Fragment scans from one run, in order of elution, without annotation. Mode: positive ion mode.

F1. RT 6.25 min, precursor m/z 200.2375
> 200.2395, 999
> 82.9457, 115
> 105.0404, 112
> 188.0670, 80
> 121.0763, 77
> 181.0994, 66
> 80.9508, 63
> 74.9352, 54
> 159.9680, 49

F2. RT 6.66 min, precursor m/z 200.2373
> 200.2390, 999
> 184.1408, 123
> 80.9474, 107
> 139.0694, 81
> 171.1521, 62
> 171.1225, 56
> 164.9225, 51

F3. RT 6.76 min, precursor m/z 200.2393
> 200.2367, 999
> 82.9464, 101
> 142.0844, 88
> 164.9300, 82
> 155.1154, 79
> 127.0945, 69
> 156.9812, 69
> 126.0866, 63
> 156.0773, 60

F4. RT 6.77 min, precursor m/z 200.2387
> 200.2395, 999
> 158.0064, 78
> 85.0990, 72
> 115.0550, 66
> 144.0816, 66
> 159.0691, 57
> 166.9294, 57
> 158.0631, 51

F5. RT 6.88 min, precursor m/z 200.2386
> 200.2414, 999
> 144.0792, 105
> 86.0933, 87
> 80.9428, 69
> 116.0008, 69
> 183.1133, 64
> 164.9304, 61
> 99.1154, 59
> 175.9728, 59
> 182.0904, 54
> 140.9003, 36

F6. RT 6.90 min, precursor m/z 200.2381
> 200.2397, 999
> 172.0866, 189
> 177.9514, 109
> 141.0143, 105
> 182.1185, 97
> 159.0946, 88
> 107.9689, 84
> 159.9436, 67
> 126.0905, 46

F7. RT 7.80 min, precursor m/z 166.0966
> 124.0870, 999
> 166.0975, 917
> 120.0797, 327
> 149.0839, 83
> 125.0870, 78
> 83.0603, 75
> 84.0449, 40
> 138.0571, 34

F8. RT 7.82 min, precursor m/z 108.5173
> 92.0509, 999
> 100.4943, 930

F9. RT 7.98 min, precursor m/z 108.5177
> 86.5055, 999
> 83.0632, 968

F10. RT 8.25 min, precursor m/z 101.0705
> 101.0716, 999
> 100.0720, 121
> 100.1124, 100
> 101.0439, 75

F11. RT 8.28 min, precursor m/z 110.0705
> 110.0714, 999
> 88.0083, 134
> 93.0430, 84
> 106.0154, 76
> 84.0450, 73

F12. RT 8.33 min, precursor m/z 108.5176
> 108.0789, 999

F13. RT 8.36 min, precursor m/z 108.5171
> 99.5105, 999

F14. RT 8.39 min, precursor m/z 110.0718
> 110.0734, 999
> 106.0149, 227
> 88.0042, 195
> 97.0094, 171
> 94.0511, 102
> 96.0100, 81

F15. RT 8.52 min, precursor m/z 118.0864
> 118.0879, 999
> 93.9446, 39

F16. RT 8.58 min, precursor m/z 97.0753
> 97.0759, 999
> 96.0445, 186
> 96.5684, 97

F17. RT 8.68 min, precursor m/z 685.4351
> 685.4344, 999
> 547.4749, 117
> 549.4813, 55
> 208.9164, 42
> 164.0036, 37
> 175.1296, 35
> 216.8948, 34
> 461.6620, 33
> 664.4589, 33
> 379.0010, 31
> 548.4861, 31
> 215.1446, 30
> 455.2248, 28
> 80.9471, 27
> 233.0464, 27
> 316.8455, 27
> 329.0576, 27
> 497.2704, 27
> 550.5069, 27
> 124.0557, 26
> 265.2578, 26
> 280.2622, 26
> 528.1751, 25
> 666.4645, 25
> 256.8219, 23
> 549.3677, 23
> 90.9717, 22
> 230.1140, 22
> 288.0335, 22
> 358.0832, 22
> 430.2866, 22
> 312.2360, 21
> 344.7785, 21
> 553.7714, 21
> 129.0640, 20
> 456.7042, 20

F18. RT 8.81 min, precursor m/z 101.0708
> 101.0710, 999
> 85.0265, 109
> 98.0071, 94

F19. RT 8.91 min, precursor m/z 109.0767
> 109.0759, 999
> 97.0105, 100

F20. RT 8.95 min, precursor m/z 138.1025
> 138.1043, 999
> 80.9460, 171
> 120.0615, 97
> 94.0639, 68
> 80.0496, 63
> 121.0774, 54
> 123.0651, 48

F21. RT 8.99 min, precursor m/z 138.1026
> 138.1052, 999
> 80.9445, 148
> 95.0596, 136
> 103.0567, 111
> 98.0703, 86
> 122.0825, 82
> 96.0472, 70

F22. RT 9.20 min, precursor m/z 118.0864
> 118.0861, 999
> 106.0161, 80

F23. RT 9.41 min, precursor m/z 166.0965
> 166.0960, 999
> 124.0871, 643
> 120.0815, 315
> 125.0809, 108
> 80.9489, 50
> 148.0869, 49
> 84.0463, 46
> 139.0996, 31
> 97.0593, 26
> 125.1037, 25
> 109.1045, 23
> 110.0742, 23
> 121.0866, 21
> 122.9870, 20
> 84.0628, 20
> 96.9246, 20

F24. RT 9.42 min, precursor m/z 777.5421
> 777.5406, 999
> 405.2804, 115
> 437.2711, 64
> 720.5068, 47
> 539.3046, 45
> 721.5126, 39
> 115.0753, 33
> 166.0861, 32
> 395.2710, 26
> 729.0880, 25
> 759.5246, 25
> 140.0646, 25
> 302.0674, 25
> 326.0208, 25
> 465.2604, 25
> 553.7057, 25
> 267.0964, 23
> 539.1318, 22
> 82.9458, 19
> 90.9764, 19
> 167.9792, 19
> 199.9601, 19
> 324.8862, 19
> 343.8577, 19
> 410.7602, 19
> 681.3087, 18
> 101.0960, 17
> 276.9652, 17
> 349.2625, 17
> 605.4688, 17
> 690.4890, 17
> 292.2126, 17
> 774.5015, 17
> 231.0898, 16
> 287.1007, 16
> 356.0847, 16

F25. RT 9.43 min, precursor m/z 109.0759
> 109.0781, 999
> 97.0102, 99
> 87.9991, 56
> 98.0069, 48
> 96.9894, 44
> 99.0411, 31

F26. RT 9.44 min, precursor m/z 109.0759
> 109.0762, 999
> 106.0138, 116

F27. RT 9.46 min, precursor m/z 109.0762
> 109.0780, 999
> 97.0065, 114
> 106.0160, 76

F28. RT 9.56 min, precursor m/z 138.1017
> 138.1018, 999
> 97.0704, 172
> 110.0724, 87
> 121.0662, 84
> 95.0586, 72
> 80.9469, 69
> 112.1096, 66
> 98.0711, 56
> 122.0867, 50

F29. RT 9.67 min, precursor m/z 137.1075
> 137.1090, 999
> 80.9465, 165
> 121.0549, 120
> 96.0279, 116
> 109.0850, 112
> 107.0596, 104
> 113.0029, 100
> 122.0779, 100
> 121.0408, 96
> 109.0491, 92
> 95.0579, 88
> 130.9193, 88
> 110.0700, 80
> 96.0558, 72
> 110.9494, 52
> 81.0669, 48

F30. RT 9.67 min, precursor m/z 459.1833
> 459.1871, 999
> 80.9483, 121
> 82.9410, 118
> 275.1028, 90
> 376.1644, 78
> 441.1416, 78
> 210.0499, 74
> 397.1812, 72
> 400.0980, 71
> 136.0714, 69
> 328.2058, 61
> 441.1744, 61
> 322.9673, 55
> 198.0942, 53
> 296.1339, 53
> 457.3553, 53
> 124.0562, 51
> 416.2323, 51
> 137.0766, 49
> 302.0291, 49
> 90.9766, 45
> 301.1090, 45
> 162.0542, 43
> 162.9953, 43
> 215.0918, 43
> 389.9630, 43
> 130.0657, 41
> 257.0942, 41
> 411.1635, 41
> 440.1398, 41
> 138.0508, 39
> 205.1305, 39
> 372.1565, 39
> 422.0931, 39
> 158.9700, 37
> 198.8585, 35

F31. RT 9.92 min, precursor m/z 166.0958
> 166.0969, 999
> 124.0869, 887
> 120.0807, 536
> 125.0864, 123
> 80.9505, 65
> 83.0595, 58
> 107.0588, 50
> 150.1023, 42
> 148.0847, 39
> 98.0627, 34
> 131.0494, 34
> 147.0746, 30
> 132.0522, 29
> 140.0768, 28

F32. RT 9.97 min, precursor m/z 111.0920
> 111.0922, 999
> 88.0047, 36

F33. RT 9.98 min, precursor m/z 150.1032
> 150.1044, 999
> 109.0701, 145
> 110.0615, 141
> 133.0714, 123
> 112.0398, 108
> 135.1033, 100
> 134.0622, 89
> 134.0766, 85
> 104.0560, 82
> 121.0655, 78
> 124.0859, 59

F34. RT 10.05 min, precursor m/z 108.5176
> 96.0072, 999
> 87.0043, 836
> 98.0128, 695
> 106.0154, 365
> 97.0091, 243
> 85.0062, 227
> 78.0027, 150
> 88.0032, 122
> 101.0136, 115
> 95.0116, 102
> 105.0143, 90
> 98.9511, 83
> 104.9773, 67
> 91.9634, 54
> 99.9477, 51
> 96.0931, 42

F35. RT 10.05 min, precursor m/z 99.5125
> 97.0088, 999
> 88.0037, 435
> 98.0088, 288
> 96.0078, 88
> 87.0057, 85
> 79.0003, 84
> 90.9478, 46
> 79.9979, 43
> 89.9473, 38
> 97.9473, 34

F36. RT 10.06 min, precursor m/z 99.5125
> 97.0103, 999
> 96.0094, 554
> 88.0047, 485
> 87.0042, 350
> 97.0281, 140
> 98.0072, 96
> 92.9508, 65
> 97.0449, 53
> 89.0010, 36
> 83.9970, 34

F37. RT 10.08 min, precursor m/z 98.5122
> 96.0093, 999
> 87.0042, 637
> 97.0098, 202
> 77.9996, 64
> 88.0233, 63
> 88.0063, 53
> 90.9472, 46
> 86.0062, 41

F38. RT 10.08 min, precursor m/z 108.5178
> 87.0041, 999
> 96.0098, 962
> 86.0076, 111
> 105.0138, 107
> 77.9992, 75
> 95.0132, 62

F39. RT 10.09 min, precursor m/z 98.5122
> 87.0043, 999
> 96.0094, 889
> 97.0098, 116
> 77.9994, 66
> 86.0061, 55
> 90.9472, 45
> 95.0112, 33
> 88.0051, 32

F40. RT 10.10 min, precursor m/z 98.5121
> 87.0043, 999
> 96.0094, 990
> 77.9986, 56
> 97.0076, 51
> 86.0072, 37
> 90.9489, 36
> 88.0058, 34

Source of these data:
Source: Escherichia coli
MS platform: maXis 4G
Preparation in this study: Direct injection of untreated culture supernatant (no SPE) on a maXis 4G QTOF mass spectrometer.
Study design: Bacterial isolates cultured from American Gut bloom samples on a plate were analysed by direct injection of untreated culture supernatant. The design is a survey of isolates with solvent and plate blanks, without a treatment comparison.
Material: culture supernatant
Method: direct injection, maXis 4G
Extract: untreated, no SPE
Setting: American Gut bloom isolates
Project: AMG Bloom Attack untreated supernatant
Keywords: bloom, bacteria, cultures
